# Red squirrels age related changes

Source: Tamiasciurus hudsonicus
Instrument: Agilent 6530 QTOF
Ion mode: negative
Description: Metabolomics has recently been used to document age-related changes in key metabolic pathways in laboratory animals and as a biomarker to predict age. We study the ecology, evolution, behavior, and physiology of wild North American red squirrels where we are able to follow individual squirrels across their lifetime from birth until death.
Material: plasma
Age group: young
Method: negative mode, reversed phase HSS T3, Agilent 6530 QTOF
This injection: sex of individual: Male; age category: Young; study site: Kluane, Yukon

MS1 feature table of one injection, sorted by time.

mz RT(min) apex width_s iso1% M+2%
164.924 27.88 2.1e3 28 - -
207.923 27.96 1.5e3 17 - -
859.690 27.98 8.4e3 8 55 17
927.678 27.98 3.1e3 8 58 24
859.535 27.98 2.7e3 117 - -
849.663 27.99 2.4e3 9 - -
226.978 28.05 1.5e3 40 - -
188.903 28.12 1.7e3 47 - -
658.590 28.20 6.1e3 7 40 45
754.565 28.21 7.2e3 7 63 24
668.619 28.21 2.4e3 8 49 -
102.933 28.22 3.2e3 7 - -
207.923 28.26 1.5e3 23 - -
702.617 28.34 9.6e3 8 50 44
712.647 28.34 3.9e3 8 60 20
102.941 28.34 2.9e3 4 - -
164.921 28.35 2.1e3 33 - -
657.523 28.42 1.7e3 9 - -
684.609 28.43 1.7e3 9 - -
780.582 28.44 2.5e3 8 61 -
102.953 28.46 2.7e3 11 - -
102.943 28.47 2.9e3 4 - -
680.620 28.50 1.1e4 8 51 14
769.570 28.51 1.6e3 8 - -
102.933 28.53 3.3e3 11 - -
164.920 28.58 1.7e3 10 - -
102.944 28.64 2.8e3 5 - -
102.933 28.70 3.1e3 4 - -
230.872 28.70 2.3e3 47 - -
164.922 28.70 1.8e3 5 - -
159.947 28.74 1.5e3 24 - -
188.903 28.89 1.6e3 32 - -
102.943 28.99 3.0e3 6 - -
810.531 29.01 1.5e3 21 - -
102.933 29.05 2.9e3 3 - -
102.953 29.05 2.1e3 3 - -
218.956 29.08 1.5e3 10 - -
164.921 29.14 1.9e3 8 - -
102.954 29.21 2.8e3 9 - -
682.638 29.22 1.6e3 8 - -
768.581 29.23 4.5e3 9 - -
672.607 29.24 3.9e3 8 50 45
769.583 29.26 2.5e3 10 44 -
102.934 29.28 3.5e3 9 - -
451.452 29.36 1.5e3 8 - -
164.920 29.48 1.7e3 3 - -
102.944 29.52 3.0e3 12 - -
230.872 29.61 1.7e3 16 - -
132.869 29.61 1.6e3 77 - -
164.924 29.66 1.8e3 11 - -
164.918 29.72 1.8e3 4 - -
102.933 29.76 3.1e3 15 - -
102.954 29.76 2.6e3 15 - -
230.871 29.83 2.0e3 12 - -
164.924 29.91 2.0e3 11 - -
